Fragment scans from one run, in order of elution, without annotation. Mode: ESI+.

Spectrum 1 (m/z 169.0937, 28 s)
[(55.005 30) (55.042 26) (55.922 89) (56.931 85) (58.018 36) (58.054 55) (65.025 58) (67.028 18) (68.035 22) (70.053 81) (71.057 100) (72.030 21) (77.030 25) (79.027 35) (85.968 91) (89.025 91) (90.019 25) (96.057 32) (99.052 42) (109.068 26) (124.068 39) (126.020 13) (128.031 15) (129.055 54) (138.073 32) (138.944 48) (142.037 24) (155.047 22) (158.203 5)]

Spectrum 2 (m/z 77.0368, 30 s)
[(49.990 15) (50.004 47) (51.012 100) (51.973 3) (52.014 18) (53.026 24) (54.021 31) (63.008 9) (72.309 2)]

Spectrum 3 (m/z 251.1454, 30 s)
[(86.086 10) (110.057 89) (111.059 41) (126.940 36) (166.043 100) (167.055 29) (179.121 48) (189.046 47) (206.108 48) (208.987 59) (209.987 47) (210.088 19) (211.004 46) (223.139 49) (225.020 76) (225.057 49) (234.950 28)]

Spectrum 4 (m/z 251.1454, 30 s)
[(70.054 24) (82.040 20) (93.031 4) (107.047 5) (109.954 4) (110.058 100) (111.061 13) (111.971 4) (128.000 18) (128.945 14) (131.101 16) (138.048 7) (144.012 20) (163.028 22) (163.987 5) (166.049 38) (178.068 6) (178.118 9) (190.034 7) (190.113 9) (191.091 8) (194.080 5) (194.112 14) (195.094 22) (196.098 8) (204.027 6) (205.036 12) (207.977 14) (208.979 13) (211.000 4) (221.997 23) (223.083 4) (223.138 15) (234.055 3) (234.102 6) (236.086 8)]

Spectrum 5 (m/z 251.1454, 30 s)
[(66.022 68) (69.019 52) (70.052 30) (72.922 8) (77.025 10) (82.038 51) (82.979 12) (83.047 100) (83.944 26) (84.067 21) (87.087 18) (88.061 30) (91.044 17) (93.029 6) (95.047 18) (104.094 53) (106.019 3) (108.037 42) (108.065 25) (108.946 17) (110.059 70) (110.085 26) (120.037 8) (122.964 7) (135.967 27) (135.989 11) (136.040 15) (136.052 8) (153.045 20) (173.056 26) (179.992 9) (193.008 27)]

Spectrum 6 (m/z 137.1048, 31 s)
[(53.030 1) (54.021 46) (55.034 24) (55.923 21) (56.039 43) (57.925 5) (65.026 35) (65.969 12) (67.029 18) (67.040 8) (68.037 65) (70.053 13) (77.027 7) (78.022 10) (80.034 15) (81.031 42) (93.043 9) (94.050 19) (95.048 100) (96.055 92) (97.053 5) (107.049 13) (109.062 28) (116.029 3) (121.060 10)]

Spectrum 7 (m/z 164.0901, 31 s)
[(64.999 33) (80.023 15) (80.033 52) (84.029 36) (93.018 46) (109.045 53) (109.074 45) (110.053 100) (111.025 75) (119.021 51) (120.026 26) (121.033 68) (121.052 53) (122.048 71) (124.056 42) (125.090 30) (137.063 62) (146.052 45) (148.101 70) (162.058 24)]

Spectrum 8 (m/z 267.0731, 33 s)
[(150.039 11) (158.047 16) (169.057 30) (172.069 41) (198.950 17) (203.063 100) (204.053 16) (205.076 7) (222.074 18) (225.018 46)]

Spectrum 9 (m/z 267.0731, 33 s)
[(86.975 7) (106.048 21) (113.054 10) (113.946 17) (125.082 12) (151.081 10) (162.005 16) (162.080 11) (162.107 15) (173.064 19) (177.042 42) (183.015 31) (203.062 100) (204.062 32) (211.022 19) (221.007 4) (222.997 26) (225.016 39) (226.021 9) (238.014 7) (242.091 10) (250.161 17) (251.088 24) (252.055 16)]

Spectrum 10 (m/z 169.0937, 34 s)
[(56.038 5) (58.980 5) (59.949 5) (65.026 4) (68.971 2) (69.056 5) (70.052 100) (71.056 10) (72.032 19) (73.034 7) (83.988 3) (85.027 9) (86.022 7) (87.047 5) (96.067 6) (98.046 3) (99.011 6) (100.059 1) (110.071 4) (123.970 4) (125.069 1) (139.027 9) (139.068 3) (141.087 3) (145.045 7) (153.008 2) (157.054 6)]

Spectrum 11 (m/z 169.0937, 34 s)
[(51.011 6) (52.936 4) (53.025 4) (55.040 4) (55.970 4) (57.007 5) (58.054 4) (58.982 14) (65.028 7) (68.035 8) (70.053 100) (70.943 8) (70.983 14) (72.034 18) (77.025 39) (78.018 11) (81.031 16) (81.047 13) (81.946 7) (84.998 3) (85.020 8) (86.005 3) (89.027 18) (97.001 9) (99.008 8) (116.035 17) (117.046 10) (118.023 8) (124.011 3) (128.035 9) (146.044 9)]

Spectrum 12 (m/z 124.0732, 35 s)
[(53.026 16) (54.022 7) (54.052 15) (55.041 20) (56.035 11) (57.923 10) (57.972 10) (65.025 7) (66.036 26) (67.028 4) (70.052 38) (77.027 23) (79.042 15) (80.039 35) (81.045 100) (82.040 29) (83.914 3) (86.004 9) (91.026 6) (95.033 7) (95.058 8) (96.063 22) (96.995 6) (98.044 16) (100.060 20) (106.053 24) (108.026 7) (109.036 14) (110.068 14) (111.015 6)]

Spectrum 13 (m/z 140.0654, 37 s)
[(53.029 100) (55.006 48) (55.041 68) (55.926 10) (56.039 52) (56.929 17) (57.043 53) (57.923 38) (57.977 21) (58.016 50) (58.063 55) (67.015 28) (68.041 4) (70.053 28) (79.028 13) (84.995 24) (90.031 26) (91.044 21) (98.031 21) (99.011 23) (106.051 10) (112.009 7) (113.014 66) (115.040 97) (124.004 31) (124.084 20) (125.033 16)]

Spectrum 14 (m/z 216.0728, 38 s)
[(64.004 32) (107.037 7) (108.073 6) (113.058 10) (150.116 5) (156.069 9) (158.051 6) (173.055 7) (174.067 18) (181.042 9) (188.069 15) (190.062 11) (198.051 100) (199.052 27) (199.066 33) (200.060 13) (203.081 6)]

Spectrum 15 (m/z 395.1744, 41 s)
[(107.037 8) (168.057 4) (174.077 23) (189.092 3) (209.183 7) (220.274 7) (232.018 2) (233.112 100) (246.114 12) (253.083 5) (305.134 28) (333.063 7) (336.899 17) (360.160 5) (377.144 5) (379.176 3) (393.417 2)]

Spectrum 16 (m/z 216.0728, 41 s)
[(51.012 21) (51.926 12) (52.007 17) (55.922 5) (56.039 9) (67.043 12) (68.036 9) (69.025 24) (79.040 17) (81.042 12) (91.040 12) (92.041 17) (94.049 15) (95.044 12) (107.062 21) (116.038 9) (118.027 100) (118.061 7) (126.020 5) (129.019 8) (130.047 21) (139.039 7) (143.055 10) (145.063 9) (147.016 6) (157.046 16) (157.076 9) (158.049 7) (159.060 25) (164.082 8) (170.053 22) (171.054 8) (186.049 7) (190.123 6) (198.048 9) (199.065 7)]

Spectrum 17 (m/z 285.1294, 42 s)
[(82.045 37) (83.048 14) (92.042 11) (110.057 100) (166.046 25) (182.894 36) (184.958 12) (212.099 27) (214.078 6) (223.059 7) (239.048 20) (257.127 35) (258.136 24) (268.091 6) (269.105 15) (270.986 5)]

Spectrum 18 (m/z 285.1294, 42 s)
[(87.963 3) (91.042 8) (110.059 100) (112.994 7) (120.072 15) (121.073 4) (122.029 4) (123.040 3) (129.926 5) (133.051 7) (138.052 2) (143.026 3) (146.071 4) (152.060 2) (162.969 5) (166.045 13) (175.980 4) (190.010 1) (193.040 9) (198.083 3) (199.970 3) (209.045 14) (212.104 23) (213.101 11) (226.081 6) (234.935 2) (240.111 2) (241.077 5) (254.090 3) (254.112 5) (257.127 32) (268.091 5)]

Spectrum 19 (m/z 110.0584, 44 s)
[(53.033 22) (54.034 21) (55.010 4) (55.046 12) (55.926 31) (56.042 27) (57.064 8) (57.929 3) (58.056 5) (65.031 8) (67.044 9) (68.040 20) (69.066 4) (72.927 7) (72.972 4) (80.042 4) (81.024 40) (81.043 17) (81.928 37) (82.028 14) (82.056 87) (83.041 100) (83.059 21) (84.073 12) (84.943 5) (85.031 49) (85.064 11) (86.089 18) (93.059 4) (95.050 14) (96.073 12) (97.030 6)]

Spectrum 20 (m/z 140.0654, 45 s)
[(52.992 13) (57.035 5) (57.062 14) (58.024 8) (67.928 3) (68.040 4) (69.061 24) (70.054 3) (72.070 7) (72.930 6) (73.033 12) (74.053 8) (81.043 4) (82.053 7) (84.071 6) (84.987 7) (85.030 41) (86.063 8) (86.087 27) (87.091 6) (96.032 5) (96.070 100) (97.074 10) (98.086 6) (98.978 7) (99.016 4) (112.050 9) (112.100 4) (113.068 4) (113.097 32) (113.951 4) (114.061 8) (114.101 21) (114.942 4) (114.986 8) (122.035 5)]

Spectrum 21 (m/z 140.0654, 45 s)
[(56.041 41) (56.933 15) (57.036 11) (57.063 44) (58.019 12) (58.058 53) (58.988 8) (69.064 16) (70.056 13) (70.932 10) (71.053 32) (72.034 11) (74.087 33) (81.046 12) (82.039 6) (82.051 5) (84.075 22) (85.032 56) (85.066 7) (86.005 4) (86.056 9) (86.089 8) (96.032 8) (96.070 100) (98.038 44) (106.056 5) (111.046 48) (112.053 2) (113.062 5) (113.954 11)]

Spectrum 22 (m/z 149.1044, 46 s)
[(53.028 15) (54.023 6) (55.047 15) (56.039 15) (65.030 21) (66.025 7) (66.035 11) (67.044 19) (68.039 42) (70.054 47) (71.058 9) (77.026 14) (79.042 13) (80.038 12) (81.031 7) (81.046 7) (82.052 10) (92.037 17) (93.045 16) (94.051 15) (95.050 67) (106.054 32) (107.067 8) (108.054 7) (108.065 7) (109.064 100) (110.071 55) (119.046 13) (121.065 23) (122.070 11) (133.063 11) (134.066 10) (134.082 7) (135.067 8) (136.086 16) (147.081 7)]

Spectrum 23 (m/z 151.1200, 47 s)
[(55.045 9) (56.043 13) (58.987 8) (67.968 5) (68.039 7) (70.055 4) (77.028 5) (79.042 5) (83.996 8) (84.068 12) (91.043 8) (92.038 4) (93.056 4) (94.051 13) (97.063 16) (99.068 5) (108.069 6) (109.063 72) (110.047 5) (110.072 100) (111.092 4) (119.034 6) (122.067 6) (122.080 12) (123.047 4) (123.081 12) (124.012 5) (124.059 10) (134.084 19) (135.079 5) (136.086 20) (137.073 14)]

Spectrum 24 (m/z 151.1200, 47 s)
[(54.023 22) (55.046 16) (56.040 13) (56.935 7) (58.058 8) (65.029 5) (67.032 20) (67.042 30) (67.968 4) (68.039 51) (69.047 5) (70.056 26) (71.056 6) (80.042 5) (82.043 5) (82.053 24) (91.041 5) (92.042 8) (94.057 18) (95.049 66) (96.056 7) (96.073 4) (96.998 7) (107.045 6) (108.071 33) (109.064 100) (110.043 4) (110.073 50) (121.067 15) (122.075 6) (123.040 7) (123.078 18) (135.077 11) (136.059 6) (136.089 7) (147.078 12)]

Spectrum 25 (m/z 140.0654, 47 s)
[(55.928 7) (57.036 8) (57.059 6) (58.056 8) (68.039 7) (69.058 8) (71.050 3) (72.068 6) (79.042 5) (80.984 19) (81.043 6) (82.052 3) (82.988 8) (84.071 5) (85.028 27) (85.072 11) (86.085 26) (86.940 8) (96.033 5) (96.067 100) (96.909 2) (97.063 7) (97.079 4) (98.045 4) (98.086 13) (98.978 9) (99.042 8) (100.007 3) (112.998 9) (113.060 5) (113.096 39) (113.954 6) (114.098 12) (115.040 3) (115.957 11) (122.083 2)]

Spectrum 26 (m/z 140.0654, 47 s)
[(55.045 19) (55.923 5) (56.932 6) (56.955 19) (69.058 20) (72.067 4) (81.044 11) (84.052 7) (85.000 2) (85.028 41) (86.081 12) (87.088 5) (94.054 6) (96.067 100) (96.980 5) (97.061 24) (98.084 28) (100.011 6) (101.880 8) (108.032 8) (113.059 12) (116.049 3)]

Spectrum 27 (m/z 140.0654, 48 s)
[(52.993 16) (56.934 3) (56.957 4) (69.028 4) (70.057 3) (71.039 10) (72.071 12) (72.929 6) (80.988 5) (81.047 10) (82.056 1) (83.072 5) (84.073 6) (84.948 16) (85.029 14) (86.085 8) (86.940 7) (96.068 100) (97.039 2) (97.071 4) (99.991 7) (100.098 5) (112.076 2) (112.913 3) (113.098 19) (114.934 3) (115.046 7) (115.928 3) (124.059 4) (125.995 6) (131.965 4)]

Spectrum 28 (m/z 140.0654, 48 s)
[(53.030 8) (55.007 3) (55.924 22) (58.022 11) (59.063 6) (67.043 12) (68.038 1) (69.941 4) (70.054 4) (70.989 5) (71.051 13) (72.069 13) (80.985 10) (81.044 18) (82.994 10) (85.020 5) (86.084 5) (91.018 6) (96.033 9) (96.068 100) (97.070 11) (97.954 11) (97.971 6) (98.040 5) (99.026 4) (111.076 2) (113.097 5) (114.054 6) (114.078 5) (115.044 12) (116.036 7) (118.034 10)]

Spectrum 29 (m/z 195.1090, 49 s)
[(55.009 3) (56.040 22) (58.054 2) (63.011 5) (67.043 7) (68.038 6) (69.045 3) (69.057 5) (70.055 100) (71.027 2) (77.024 4) (80.037 4) (81.051 2) (82.043 2) (84.034 8) (85.030 3) (86.085 3) (90.979 3) (92.046 3) (96.034 3) (98.049 58) (99.049 3) (100.009 5) (108.054 3) (109.063 3) (111.060 4) (111.081 3) (112.009 2) (115.040 4) (123.079 2) (129.043 2) (136.007 4) (139.021 5) (148.075 4) (150.114 4) (152.046 3)]

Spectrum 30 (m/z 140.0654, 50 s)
[(52.989 8) (55.925 9) (58.020 8) (70.986 5) (74.091 4) (75.044 6) (75.089 5) (80.040 1) (80.986 2) (81.020 6) (81.047 22) (81.060 7) (82.986 7) (84.953 3) (85.005 1) (85.031 7) (96.033 4) (96.068 100) (97.070 15) (97.980 6) (98.087 3) (98.978 5) (112.081 7) (112.907 1) (113.057 9) (113.096 37) (115.041 4) (117.038 3) (122.050 4) (124.040 3)]

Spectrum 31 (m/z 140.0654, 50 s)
[(52.991 32) (55.044 8) (56.956 13) (57.037 22) (57.061 17) (58.018 18) (58.986 9) (59.919 9) (69.023 11) (69.057 16) (80.040 4) (81.041 30) (82.053 13) (83.934 17) (84.033 14) (84.054 6) (84.077 11) (85.005 31) (85.031 21) (86.068 20) (86.090 16) (90.022 21) (96.069 100) (97.020 21) (98.037 2) (98.991 5) (101.096 21) (113.012 20) (113.095 15) (115.041 27) (116.037 31) (117.048 8) (118.030 24) (122.085 11) (125.148 5)]

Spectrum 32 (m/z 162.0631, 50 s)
[(51.016 2) (52.010 18) (52.992 2) (56.956 2) (63.012 3) (64.008 2) (65.028 4) (66.025 20) (67.020 4) (67.033 5) (69.035 5) (78.026 21) (79.021 5) (79.044 5) (80.043 3) (90.021 4) (91.019 4) (91.046 3) (93.035 50) (94.040 3) (94.054 4) (103.022 4) (105.052 3) (106.056 6) (107.048 2) (117.038 3) (118.030 16) (119.027 5) (120.045 100) (120.068 10) (121.050 11) (133.064 2) (135.086 2) (144.044 3) (147.081 4) (148.081 2)]

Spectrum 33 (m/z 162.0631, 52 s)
[(93.037 13) (108.030 6) (108.070 9) (110.049 45) (120.046 100) (121.049 8) (122.051 4) (134.025 3) (134.978 6) (135.074 2) (136.028 7) (136.066 21) (144.045 28) (144.066 13) (146.050 17)]

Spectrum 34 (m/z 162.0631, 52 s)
[(52.009 9) (53.030 2) (55.047 31) (65.029 10) (66.026 33) (67.029 6) (69.024 13) (70.952 6) (71.051 3) (77.027 12) (77.094 3) (78.034 16) (79.045 10) (80.043 24) (82.058 11) (91.018 11) (93.034 100) (94.032 7) (96.056 6) (96.068 5) (103.044 10) (105.053 4) (115.045 12) (118.029 12) (118.059 11) (120.045 62) (121.050 10) (123.080 13) (126.038 13) (133.061 2) (136.065 4) (147.081 15) (148.053 5) (148.086 7)]

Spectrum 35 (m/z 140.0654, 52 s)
[(52.991 25) (69.066 1) (80.984 3) (82.054 5) (83.919 1) (85.068 4) (86.086 3) (93.036 3) (94.059 3) (96.068 100) (97.071 3) (98.086 2) (98.982 5) (113.099 8) (113.953 4) (122.900 2) (123.030 3) (124.103 7) (128.057 3) (137.065 4)]

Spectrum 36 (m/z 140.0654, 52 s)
[(54.035 8) (55.045 11) (58.019 10) (67.043 6) (68.041 6) (81.048 12) (83.917 11) (89.027 6) (96.068 100) (96.914 8) (98.037 3) (99.043 14) (102.020 4) (112.087 8) (113.058 11) (115.044 29) (117.045 12) (118.024 16) (122.086 4) (127.044 5)]

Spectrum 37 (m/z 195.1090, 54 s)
[(53.028 4) (55.009 4) (55.044 4) (56.036 4) (57.011 8) (69.058 8) (70.020 2) (70.053 100) (71.055 11) (72.067 8) (72.926 4) (73.024 4) (75.016 2) (79.040 7) (81.053 4) (82.022 2) (82.050 3) (83.960 3) (84.031 8) (84.068 2) (85.026 4) (86.085 5) (89.030 3) (96.055 6) (96.068 8) (98.048 19) (99.015 4) (99.042 2) (105.047 3) (113.022 3) (113.099 6) (116.045 3) (121.058 4) (150.074 3) (152.046 5) (167.056 5)]

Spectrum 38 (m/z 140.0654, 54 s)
[(52.988 9) (56.040 9) (72.031 2) (72.069 6) (80.980 9) (81.042 10) (85.028 20) (86.087 4) (87.039 4) (87.087 9) (96.066 100) (97.071 6) (98.017 3) (98.085 4) (98.974 2) (99.040 6) (100.006 10) (113.025 2) (113.062 2) (113.096 4) (114.097 4) (115.041 3) (123.980 7)]

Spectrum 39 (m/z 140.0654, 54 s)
[(52.989 50) (55.044 12) (69.031 8) (69.057 20) (70.055 10) (71.048 19) (82.054 18) (84.067 9) (85.024 6) (95.035 21) (96.065 100) (97.068 22) (115.038 3) (116.048 7) (128.050 11)]

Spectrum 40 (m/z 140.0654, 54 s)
[(52.988 11) (53.015 47) (54.025 54) (55.059 9) (55.922 38) (73.924 26) (85.028 35) (89.024 100) (115.040 29) (117.045 23)]

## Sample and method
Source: Antarctic bacteria
Mass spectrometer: Agilent QTOF
Preparation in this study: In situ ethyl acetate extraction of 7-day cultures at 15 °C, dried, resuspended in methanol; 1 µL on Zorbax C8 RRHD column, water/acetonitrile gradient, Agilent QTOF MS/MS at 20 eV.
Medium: IMA
Treatment: sodium nitroprusside (SNP)
Data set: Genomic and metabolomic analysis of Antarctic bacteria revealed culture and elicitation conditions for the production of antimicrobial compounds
